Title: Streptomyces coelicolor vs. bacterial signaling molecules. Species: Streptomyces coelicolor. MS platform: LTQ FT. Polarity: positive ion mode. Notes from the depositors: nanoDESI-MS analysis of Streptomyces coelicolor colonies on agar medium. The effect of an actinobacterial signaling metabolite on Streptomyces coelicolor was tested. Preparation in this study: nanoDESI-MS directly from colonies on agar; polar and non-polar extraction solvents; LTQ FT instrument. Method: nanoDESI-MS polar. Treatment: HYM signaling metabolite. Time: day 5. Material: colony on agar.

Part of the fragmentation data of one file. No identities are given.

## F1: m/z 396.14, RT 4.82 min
dominant (over 50%)	380.2420
major (20 to 50%)	239.0583
minor (5 to 20%)	381.2840; 379.3123; 378.2389; 363.2690; 254.0813; 253.0730; 251.9989; 240.0494; 238.0754
trace (up to 5%)	160.9120

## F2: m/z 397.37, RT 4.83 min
dominant (over 50%)	381.2111
major (20 to 50%)	379.2482; 240.0512
minor (5 to 20%)	382.2449; 380.2400; 378.2578; 368.2956; 364.2205; 352.2749; 255.1222; 254.0575; 253.0537; 241.0403; 238.9893; 237.9901; 161.0527
trace (up to 5%)	369.2240; 250.1763

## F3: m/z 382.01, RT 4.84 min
dominant (over 50%)	366.3112; 364.2611
major (20 to 50%)	367.3266; 363.2020; 354.3069; 353.4091; 350.3110; 349.2661; 239.0798
minor (5 to 20%)	365.2768; 352.3608; 337.2262; 254.2268; 253.1684; 241.1357; 240.1443; 238.0467; 227.2157; 226.1339
trace (up to 5%)	337.9520; 301.1375; 234.8627; 233.2252

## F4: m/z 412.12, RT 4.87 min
dominant (over 50%)	396.2532; 379.2583
minor (5 to 20%)	397.2723; 394.2551; 393.2527; 383.2460; 380.2998
trace (up to 5%)	395.2937; 256.0133

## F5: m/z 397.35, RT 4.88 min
dominant (over 50%)	269.1265; 256.0691; 255.1397
major (20 to 50%)	379.2936; 378.1946; 368.2596; 367.3689; 353.2622; 268.0054; 254.1440
minor (5 to 20%)	352.2874; 339.2843; 325.2733; 311.1826; 297.0958; 283.1805; 279.1486; 270.2291; 257.1629; 249.2747; 248.2735; 161.0442; 148.9769; 147.9698
trace (up to 5%)	354.2947; 162.0117

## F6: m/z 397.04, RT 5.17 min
dominant (over 50%)	381.2222
minor (5 to 20%)	382.3141; 380.2307; 379.2349; 378.2696; 368.2589; 364.2620; 255.1635; 254.1053; 253.0902; 241.1649; 240.0625; 239.0578; 160.9703
trace (up to 5%)	352.2163; 238.1510

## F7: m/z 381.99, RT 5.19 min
dominant (over 50%)	366.2897; 364.2024
major (20 to 50%)	367.3546; 365.2986; 363.2963; 353.4091; 350.2822; 239.1059; 191.0472
minor (5 to 20%)	354.3762; 349.2252; 254.2794; 253.2282; 252.0012; 240.1410; 238.2014; 227.1360; 226.0350

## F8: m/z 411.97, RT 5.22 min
dominant (over 50%)	396.1931; 379.2542
major (20 to 50%)	393.2956
minor (5 to 20%)	397.1952; 395.2182; 394.2806; 383.2000; 380.2549
trace (up to 5%)	256.1580

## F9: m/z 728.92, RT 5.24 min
dominant (over 50%)	611.3799; 411.2583; 319.2064
major (20 to 50%)	685.3946; 529.4144; 519.3432; 401.2191
minor (5 to 20%)	711.3930; 610.4600; 609.3564; 527.4044; 410.3202; 409.3731

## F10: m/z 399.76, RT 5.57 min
dominant (over 50%)	382.0758
major (20 to 50%)	381.0644; 250.0521
minor (5 to 20%)	383.0435; 269.9985; 245.9510
trace (up to 5%)	187.0790

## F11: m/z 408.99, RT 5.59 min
dominant (over 50%)	395.1996; 378.2613
minor (5 to 20%)	393.2825; 392.3464; 382.2462; 379.2765; 376.2464; 255.0160; 240.0964
trace (up to 5%)	238.0390

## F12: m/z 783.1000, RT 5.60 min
dominant (over 50%)	750.4466; 749.5035
major (20 to 50%)	765.3864; 751.5059; 564.3620
minor (5 to 20%)	766.5029; 764.4066; 665.2704; 664.4095; 582.4593

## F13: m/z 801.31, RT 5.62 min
dominant (over 50%)	393.2853; 392.2725
major (20 to 50%)	545.4972
minor (5 to 20%)	782.1804; 768.6989; 676.2736; 559.4767; 557.4973; 531.4033

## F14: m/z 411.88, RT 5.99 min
dominant (over 50%)	396.2244; 379.2572
major (20 to 50%)	395.2439; 393.2935; 378.2416
minor (5 to 20%)	397.2324; 394.2654; 383.3346; 380.2512; 255.0875; 241.0676; 240.1272
trace (up to 5%)	392.3323

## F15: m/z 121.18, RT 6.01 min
dominant (over 50%)	92.8683
major (20 to 50%)	102.9440
minor (5 to 20%)	101.9308; 93.9960; 80.9620

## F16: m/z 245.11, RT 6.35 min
dominant (over 50%)	227.0849
major (20 to 50%)	226.0251; 217.0000; 181.0322
minor (5 to 20%)	228.0118; 202.9724; 202.1872; 198.0135; 185.0459; 155.9152; 146.9924; 129.0429
trace (up to 5%)	119.9623

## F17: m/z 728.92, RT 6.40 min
dominant (over 50%)	611.4446; 519.4086; 411.2184; 401.2582; 319.1973
major (20 to 50%)	711.4077; 709.3629; 609.4388; 529.3885; 527.3680
minor (5 to 20%)	710.4025; 684.3585; 547.0480; 410.2313; 409.1836; 386.3203; 385.3634

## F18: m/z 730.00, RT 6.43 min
dominant (over 50%)	611.4211; 529.5035; 519.4493; 411.3438; 401.3440; 319.3003
major (20 to 50%)	712.5354; 711.4044; 520.3676; 320.3280
minor (5 to 20%)	710.2306; 694.2805; 685.4055; 647.4180; 612.5969; 610.4065; 412.3169; 410.1309; 402.2282; 387.9877

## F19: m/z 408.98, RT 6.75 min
dominant (over 50%)	376.2517
major (20 to 50%)	395.2074; 378.2773; 377.2922
minor (5 to 20%)	393.2172; 391.2383; 240.0874; 160.9941
trace (up to 5%)	394.1979; 392.2370; 268.0117

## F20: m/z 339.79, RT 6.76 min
dominant (over 50%)	322.1728; 321.1924; 303.2517
major (20 to 50%)	304.2274
minor (5 to 20%)	323.3186; 282.3272; 268.3219; 192.0428; 170.1867
trace (up to 5%)	254.2963; 241.2913; 212.1999; 163.0944; 128.0556

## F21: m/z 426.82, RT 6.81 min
dominant (over 50%)	409.2131; 408.1788; 160.9452
major (20 to 50%)	394.3222; 228.9439
minor (5 to 20%)	410.2199; 407.3371; 395.3335; 380.3240; 201.0327; 175.0949; 162.0178
trace (up to 5%)	398.3047; 393.2597; 318.2969

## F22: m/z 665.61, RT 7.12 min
dominant (over 50%)	647.2600; 605.2369; 523.1241
major (20 to 50%)	648.2137; 619.3438; 590.3201; 550.2881; 493.2599
minor (5 to 20%)	649.2853; 646.3233; 620.2967; 606.3193; 603.2972; 591.3496; 567.3470; 549.4305; 538.2828; 524.2958; 520.2001; 507.3878; 505.1973; 480.1889; 477.2344; 476.2200; 465.1546; 442.0694; 436.2308; 423.1956

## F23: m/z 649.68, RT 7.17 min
dominant (over 50%)	631.2976; 603.2831; 589.2779; 507.2160
major (20 to 50%)	632.2859; 574.3444; 550.3235; 489.2796; 477.2540
minor (5 to 20%)	633.3685; 604.2926; 590.3741; 587.2875; 575.4037; 567.3440; 549.3688; 532.1179; 522.2123; 508.2960; 504.1393; 490.2990; 461.0755; 460.2859; 449.2705; 447.2206; 365.2055; 325.1369; 307.1837

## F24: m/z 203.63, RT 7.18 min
dominant (over 50%)	184.9936; 142.9965; 73.9606
major (20 to 50%)	185.9761; 112.8725
trace (up to 5%)	175.0000

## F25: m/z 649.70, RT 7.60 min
dominant (over 50%)	631.2818; 507.1620
major (20 to 50%)	632.2774; 603.2620; 589.2457
minor (5 to 20%)	633.2734; 604.3275; 590.4303; 587.3947; 574.4051; 567.3874; 550.3153; 549.2585; 522.1321; 508.3197; 504.3358; 491.3171; 489.2838; 477.1695; 464.3133; 461.2493; 460.2830; 449.2778; 447.2447; 407.2315; 325.0751; 319.2941; 307.0616

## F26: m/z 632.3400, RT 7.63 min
dominant (over 50%)	464.1420; 449.2458
major (20 to 50%)	614.3174; 587.3510; 489.2834
minor (5 to 20%)	613.4537; 589.4973; 585.5026; 571.3199; 562.3911; 561.4625; 510.3686
trace (up to 5%)	391.1818

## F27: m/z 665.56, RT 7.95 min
dominant (over 50%)	647.1514; 605.2010; 523.1725
major (20 to 50%)	648.3286; 620.2963; 619.3301; 606.3729; 590.3252; 567.3522; 550.3106
minor (5 to 20%)	646.2071; 603.3278; 549.2811; 538.1973; 524.2473; 521.2251; 520.1911; 507.2523; 505.2308; 493.2094; 480.2693; 478.2047; 477.2324; 476.1923; 465.2188; 423.1591; 381.2408; 338.1258

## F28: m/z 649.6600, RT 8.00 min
dominant (over 50%)	631.2499; 603.2097; 589.2680; 507.2136
major (20 to 50%)	632.2526; 574.2592; 489.2758; 477.1737
minor (5 to 20%)	604.2433; 590.3678; 587.3920; 567.2889; 550.4170; 549.3047; 522.2225; 508.1952; 504.3204; 491.2424; 464.3136; 461.3057; 460.2044; 449.2419; 447.2761; 407.3116; 365.2914; 325.1024; 322.0969; 307.1559

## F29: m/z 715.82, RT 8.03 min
dominant (over 50%)	597.2770; 515.3761; 401.3259; 397.2933; 319.2317
major (20 to 50%)	598.3663; 398.3518
minor (5 to 20%)	697.4391; 596.3726; 519.4389; 516.4441; 402.3018; 396.3332; 320.3045
trace (up to 5%)	495.0180; 283.1852

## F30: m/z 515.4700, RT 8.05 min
dominant (over 50%)	397.3063
major (20 to 50%)	315.3457; 201.2217
minor (5 to 20%)	398.2067

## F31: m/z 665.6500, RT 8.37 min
dominant (over 50%)	647.2578; 619.2821; 605.2307; 523.2373
major (20 to 50%)	648.2773; 606.2040; 590.3851; 538.2419; 524.3202; 520.1884; 493.2125; 480.3083
minor (5 to 20%)	621.2960; 620.4149; 591.2452; 567.4261; 550.3936; 549.4917; 525.2483; 522.2228; 521.3116; 505.1380; 478.2259; 477.1247; 476.2449; 465.2250; 423.1672; 338.0520

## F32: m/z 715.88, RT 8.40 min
dominant (over 50%)	597.2983; 515.3484; 401.1551; 397.2571; 319.1671
minor (5 to 20%)	598.3558; 596.3337; 519.3911; 516.4350; 402.2917; 398.3059; 320.3576
trace (up to 5%)	671.3562

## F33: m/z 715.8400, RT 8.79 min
dominant (over 50%)	597.2725; 515.4553; 401.1873; 397.2068; 319.2024
major (20 to 50%)	598.4033
minor (5 to 20%)	596.3214; 519.2682; 516.4897; 402.3216; 398.2990; 320.3007
trace (up to 5%)	520.4876

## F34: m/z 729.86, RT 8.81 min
dominant (over 50%)	611.2764; 529.3958; 519.3418; 411.1781; 401.2555; 319.1784
major (20 to 50%)	711.3768; 612.3651; 412.3102
minor (5 to 20%)	712.4498; 610.3558; 530.3900; 520.4240; 410.2904; 402.3617; 320.2253
trace (up to 5%)	386.4097; 283.1879

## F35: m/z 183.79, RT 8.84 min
dominant (over 50%)	165.0532
major (20 to 50%)	166.0100; 142.9698
minor (5 to 20%)	155.0196; 137.9532

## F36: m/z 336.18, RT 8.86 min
dominant (over 50%)	319.1913; 318.1410; 317.1471; 199.1267
major (20 to 50%)	321.1896; 320.2646; 276.0397; 220.0862; 207.0524; 139.8989
minor (5 to 20%)	292.1376; 275.0880; 229.9590; 221.0491; 216.9993; 208.0456; 205.9630; 174.9142; 155.9600

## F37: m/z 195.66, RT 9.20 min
dominant (over 50%)	167.0199
minor (5 to 20%)	168.0680; 124.8948; 97.9068

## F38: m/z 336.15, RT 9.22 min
dominant (over 50%)	320.1660; 319.1581; 317.0223
major (20 to 50%)	318.0553; 292.1945; 245.0164; 220.0284; 218.0360; 206.8786; 206.1397; 199.0670
minor (5 to 20%)	321.3174; 305.1818; 304.3170; 291.1791; 276.2262; 216.1836; 174.9563; 140.1337
trace (up to 5%)	281.0000; 277.1818

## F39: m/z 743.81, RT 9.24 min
dominant (over 50%)	625.4268; 543.3942; 425.2184; 401.1670; 319.1132
major (20 to 50%)	519.3851
minor (5 to 20%)	725.4480; 626.4595; 544.4866; 426.3591; 402.3328; 320.2777
trace (up to 5%)	724.3974

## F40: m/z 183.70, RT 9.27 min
dominant (over 50%)	166.0443; 165.0742
major (20 to 50%)	155.0139; 142.8446

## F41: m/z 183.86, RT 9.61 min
dominant (over 50%)	165.0818; 154.9645
major (20 to 50%)	166.1738; 142.9778
minor (5 to 20%)	156.0619; 138.0148; 83.9272

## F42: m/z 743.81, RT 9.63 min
dominant (over 50%)	625.2693; 543.2792; 425.1553; 401.1534; 319.1673
minor (5 to 20%)	725.4551; 724.2761; 626.4369; 544.5043; 519.4120; 426.3000
trace (up to 5%)	320.3252

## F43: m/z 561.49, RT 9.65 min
dominant (over 50%)	443.1758; 319.1812; 243.0379; 201.0434
major (20 to 50%)	401.2827; 361.2951
minor (5 to 20%)	543.3636; 444.3011; 362.2559; 320.3885; 244.1570
trace (up to 5%)	544.2405; 542.2778; 202.1490; 183.1104

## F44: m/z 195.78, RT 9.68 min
dominant (over 50%)	167.0658
minor (5 to 20%)	168.1004; 124.9281

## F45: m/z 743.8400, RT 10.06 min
dominant (over 50%)	625.3323; 543.3571; 425.2060; 401.1608; 319.1589
minor (5 to 20%)	725.3965; 626.3532; 544.4437; 519.4387; 426.3492; 320.3267
trace (up to 5%)	402.3146; 284.2289

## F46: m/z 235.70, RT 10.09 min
dominant (over 50%)	117.9624
major (20 to 50%)	165.9072
minor (5 to 20%)	217.0899; 207.0808; 191.9483; 162.0327; 148.8350; 132.0678; 110.0143
trace (up to 5%)	190.0802; 118.9691

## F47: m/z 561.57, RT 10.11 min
dominant (over 50%)	443.1769; 361.2674; 319.1856; 243.1098; 201.0246
major (20 to 50%)	401.2759
minor (5 to 20%)	543.2219; 444.2469; 362.2438; 320.2864; 244.0285; 202.1155; 183.1777

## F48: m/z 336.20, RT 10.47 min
dominant (over 50%)	320.3254; 319.2083; 318.1554; 317.1115; 198.9328
major (20 to 50%)	220.0977; 206.9126
minor (5 to 20%)	321.2707; 276.0914; 218.1349; 217.1407; 216.1925; 164.0010; 140.0959
trace (up to 5%)	214.0909; 210.0000; 156.0909

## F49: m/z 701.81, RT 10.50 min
dominant (over 50%)	583.3417; 501.3510; 401.1469; 383.2564; 319.1940
major (20 to 50%)	201.0966
minor (5 to 20%)	683.2735; 657.2393; 597.4899; 584.3699; 582.4817; 580.0323; 519.3955; 502.3678; 500.4827; 478.9881; 402.2247; 397.3009; 385.1324; 384.2625; 382.3825; 381.3456; 320.3318; 305.2354; 301.2185
trace (up to 5%)	303.2271

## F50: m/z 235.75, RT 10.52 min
dominant (over 50%)	117.9279
major (20 to 50%)	148.8477
minor (5 to 20%)	217.0059; 207.1233; 191.9818; 165.9698; 162.0185; 131.9548; 110.0019
trace (up to 5%)	189.9327

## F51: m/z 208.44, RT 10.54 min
dominant (over 50%)	189.8678; 114.9786
major (20 to 50%)	192.1018; 190.9518; 181.0384; 129.0547; 124.9038
minor (5 to 20%)	192.9535; 179.0091; 166.9386; 164.1010; 152.9647; 151.9605; 140.0091; 83.9977
trace (up to 5%)	115.9935; 69.9176
